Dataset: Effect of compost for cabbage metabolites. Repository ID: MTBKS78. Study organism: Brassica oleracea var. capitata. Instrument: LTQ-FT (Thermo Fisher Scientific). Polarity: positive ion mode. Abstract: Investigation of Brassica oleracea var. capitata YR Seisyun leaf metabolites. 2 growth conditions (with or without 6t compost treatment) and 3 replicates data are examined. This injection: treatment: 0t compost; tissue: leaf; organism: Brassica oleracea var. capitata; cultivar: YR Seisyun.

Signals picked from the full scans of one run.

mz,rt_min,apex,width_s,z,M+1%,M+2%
432.249,40.54,1.4e4,10,-,-,-
216.120,40.54,1.3e4,12,-,-,-
810.955,40.54,1.2e4,26,-,-,-
532.272,40.54,1.1e4,14,-,-,-
599.386,40.54,8.9e3,12,-,-,-
532.348,40.57,3.0e4,12,-,-,-
188.019,40.57,2.7e4,19,-,-,-
376.022,40.57,1.2e4,39,-,-,-
266.232,40.60,4.0e4,10,-,-,-
339.345,40.60,2.1e4,24,-,-,-
1119.766,40.62,9.3e3,17,-,-,-
223.534,40.62,8.0e3,12,-,-,-
188.016,40.65,2.4e4,37,-,-,-
641.270,40.65,1.6e4,57,-,-,-
551.853,40.68,2.9e4,10,-,-,-
1102.628,40.68,1.1e4,25,-,-,-
405.209,40.68,8.7e3,39,-,-,-
284.333,40.71,2.7e4,12,-,-,-
717.469,40.71,9.4e3,7,-,-,-
405.450,40.71,8.1e3,20,-,-,-
284.325,40.74,4.0e4,10,-,-,-
304.646,40.74,8.9e3,29,-,-,-
546.278,40.74,8.1e3,21,-,-,-
1120.656,40.74,7.8e3,14,-,-,-
383.367,40.77,2.7e4,33,-,-,-
493.116,40.77,1.4e4,9,-,-,-
223.536,40.77,7.9e3,9,-,-,-
315.093,40.82,1.8e4,23,-,-,-
812.419,40.82,1.3e4,21,-,-,-
223.541,40.82,9.2e3,23,-,-,-
224.185,40.82,9.0e3,40,-,-,-
381.041,40.82,8.8e3,7,-,-,-
595.471,40.82,8.6e3,21,-,-,-
739.453,40.85,1.1e4,14,-,-,-
377.046,40.85,1.1e4,20,-,-,-
235.185,40.85,1.0e4,105,-,-,-
381.035,40.88,3.9e4,7,-,-,-
810.938,40.88,1.4e4,148,-,-,-
612.290,40.88,8.9e3,26,-,-,-
249.206,40.91,1.9e4,38,-,-,-
545.943,40.91,1.6e4,11,-,-,-
618.376,40.91,9.3e3,36,-,-,-
587.334,40.91,8.4e3,46,-,-,-
628.194,40.95,1.3e4,23,-,-,-
381.035,40.98,4.0e4,9,-,-,-
266.232,40.98,3.7e4,39,-,-,-
405.196,40.98,1.2e4,44,-,-,-
345.282,40.98,1.2e4,72,-,-,-
811.900,40.98,9.4e3,35,-,-,-
541.281,41.01,3.1e4,46,-,-,-
309.997,41.01,1.8e4,25,-,-,-
559.364,41.01,1.1e4,24,-,-,-
188.019,41.04,2.3e4,24,-,-,-
327.271,41.04,1.6e4,24,-,-,-
1102.769,41.04,8.9e3,13,-,-,-
339.344,41.07,2.7e4,11,-,-,-
625.275,41.07,2.2e4,207,-,-,-
383.367,41.07,2.1e4,33,-,-,-
601.350,41.07,1.4e4,49,-,-,-
117.591,41.07,1.1e4,24,-,-,-
810.454,41.07,1.0e4,60,2,96,-
304.646,41.07,9.1e3,25,-,-,-
1119.647,41.10,1.4e4,34,-,-,-
1124.752,41.10,9.5e3,75,-,-,-
728.366,41.10,9.4e3,46,-,-,-
779.502,41.10,8.7e3,61,-,-,-
235.186,41.10,8.6e3,58,-,-,-
561.818,41.10,8.4e3,34,-,-,-
726.440,41.10,7.8e3,24,-,-,-
708.468,41.13,5.0e4,402,-,-,-
610.273,41.13,2.0e4,13,-,-,-
1495.757,41.13,1.8e4,92,-,-,-
1121.732,41.13,1.7e4,29,-,-,-
707.481,41.13,8.9e3,101,-,-,-
833.500,41.13,8.8e3,31,-,-,-
382.029,41.16,2.6e4,29,-,-,-
338.334,41.19,1.5e4,75,-,-,-
608.268,41.19,1.3e4,11,-,-,-
379.044,41.19,1.1e4,42,-,-,-
610.211,41.19,7.9e3,27,-,-,-
684.467,41.22,1.0e4,18,-,-,-
381.035,41.25,3.6e4,15,-,-,-
223.539,41.25,1.5e4,5,-,-,-
454.279,41.28,1.3e4,16,-,-,-
188.018,41.31,2.2e4,47,-,-,-
778.499,41.31,1.7e4,144,-,-,-
707.399,41.31,1.6e4,9,-,-,-
541.615,41.31,1.5e4,48,-,-,-
742.438,41.31,1.4e4,24,-,-,-
811.903,41.34,1.1e4,7,-,-,-
339.345,41.37,2.8e4,9,-,-,-
188.019,41.37,2.4e4,26,-,-,-
389.112,41.37,1.5e4,42,-,-,-
189.018,41.37,1.5e4,29,-,-,-
612.291,41.37,1.2e4,13,-,-,-
253.086,41.40,2.0e4,18,-,-,-
599.409,41.40,1.5e4,11,-,-,-
117.589,41.40,1.3e4,16,-,-,-
587.335,41.40,1.2e4,11,-,-,-
382.029,41.43,2.6e4,31,-,-,-
309.997,41.43,1.7e4,7,-,-,-
780.544,41.43,1.6e4,29,-,-,-
1034.589,41.43,1.2e4,26,-,-,-
376.021,41.43,1.0e4,56,-,-,-
1101.767,41.43,8.6e3,56,-,-,-
304.646,41.43,8.4e3,40,-,-,-
308.000,41.46,2.6e4,56,-,-,-
188.019,41.46,2.3e4,26,-,-,-
376.287,41.46,1.1e4,16,-,-,-
833.518,41.49,3.5e4,363,-,-,-
778.523,41.49,2.0e4,42,-,-,-
315.093,41.49,1.6e4,37,-,-,-
391.284,41.49,9.8e3,18,-,-,-
811.440,41.49,8.9e3,13,-,-,-
449.266,41.52,1.9e4,27,-,-,-
345.282,41.52,1.4e4,20,-,-,-
855.502,41.55,1.4e4,42,-,-,-
726.344,41.55,1.1e4,16,-,-,-
1119.766,41.55,9.1e3,38,-,-,-
699.459,41.55,8.0e3,20,-,-,-
188.021,41.58,1.1e4,18,-,-,-
715.455,41.58,8.6e3,24,-,-,-
308.000,41.61,2.7e4,24,-,-,-
341.250,41.61,1.3e4,108,-,-,-
223.539,41.61,1.0e4,15,-,-,-
545.943,41.61,1.0e4,56,-,-,-
224.185,41.61,8.5e3,13,-,-,-
309.998,41.65,2.2e4,16,-,-,-
541.281,41.71,4.1e4,29,-,-,-
253.086,41.71,2.0e4,13,-,-,-
609.238,41.71,1.1e4,145,-,-,-
612.288,41.71,1.1e4,24,-,-,-
235.173,41.71,1.0e4,71,-,-,-
188.019,41.74,2.2e4,29,-,-,-
315.093,41.74,1.5e4,20,-,-,-
1102.617,41.74,1.2e4,60,-,-,-
378.018,41.74,7.9e3,29,-,-,-
779.542,41.77,4.8e4,154,-,-,-
266.232,41.77,3.9e4,31,-,-,-
339.345,41.77,3.1e4,25,-,-,-
707.433,41.77,1.5e4,110,-,-,-
595.471,41.77,1.4e4,62,-,-,-
779.506,41.77,9.8e3,72,-,-,-
338.345,41.77,9.8e3,22,-,-,-
381.035,41.80,3.8e4,37,-,-,-
309.997,41.80,1.9e4,14,-,-,-
338.334,41.80,1.4e4,46,-,-,-
810.955,41.80,9.8e3,35,-,-,-
810.343,41.80,8.4e3,18,-,-,-
345.282,41.83,1.6e4,40,-,-,-
539.617,41.83,1.2e4,16,-,-,-
779.527,41.83,1.2e4,36,-,-,-
343.266,41.83,9.3e3,29,-,-,-
266.232,41.85,3.3e4,38,-,-,-
1495.757,41.85,1.7e4,57,-,-,-
833.500,41.85,9.8e3,31,-,-,-
641.270,41.88,1.6e4,53,-,-,-
726.377,41.88,1.4e4,13,-,-,-
540.622,41.88,9.1e3,37,-,-,-
609.291,41.92,4.8e4,16,-,-,-
253.086,41.92,1.7e4,20,-,-,-
540.939,41.92,1.5e4,15,-,-,-
540.928,41.92,1.2e4,64,-,-,-
308.000,41.95,2.3e4,9,-,-,-
709.471,41.95,1.2e4,39,-,-,-
1218.775,41.95,1.2e4,66,-,-,-
378.018,41.95,1.1e4,16,-,-,-
1125.725,41.95,8.8e3,11,-,-,-
383.367,41.98,2.1e4,46,-,-,-
249.206,41.98,1.7e4,57,-,-,-
189.018,41.98,1.5e4,38,-,-,-
811.903,41.98,1.2e4,60,-,-,-
1125.610,41.98,8.8e3,58,-,-,-
380.038,42.01,2.2e4,15,-,-,-
463.130,42.01,2.1e4,69,-,-,-
584.417,42.01,1.7e4,30,-,-,-
189.015,42.01,1.6e4,58,-,-,-
780.543,42.01,1.3e4,26,-,-,-
304.645,42.01,9.5e3,18,-,-,-
236.180,42.04,1.5e4,52,-,-,-
810.453,42.04,9.3e3,54,-,-,-
338.345,42.04,8.5e3,22,-,-,-
671.464,42.07,1.1e4,31,-,-,-
1102.635,42.07,1.1e4,13,-,-,-
189.019,42.07,9.6e3,36,-,-,-
1124.754,42.07,8.1e3,53,-,-,-
382.029,42.10,2.9e4,24,-,-,-
339.345,42.10,2.6e4,46,-,-,-
647.391,42.10,1.4e4,103,-,-,-
583.414,42.13,3.0e4,24,-,-,-
694.451,42.13,1.0e4,11,-,-,-
1139.575,42.13,8.0e3,19,-,-,-
537.149,42.13,7.9e3,11,-,-,-
188.019,42.16,2.6e4,55,-,-,-
304.636,42.16,1.3e4,11,-,-,-
377.047,42.16,1.2e4,48,-,-,-
253.085,42.16,1.1e4,9,-,-,-
382.029,42.19,2.7e4,13,-,-,-
612.207,42.19,9.5e3,31,-,-,-
669.449,42.22,1.3e4,57,-,-,-
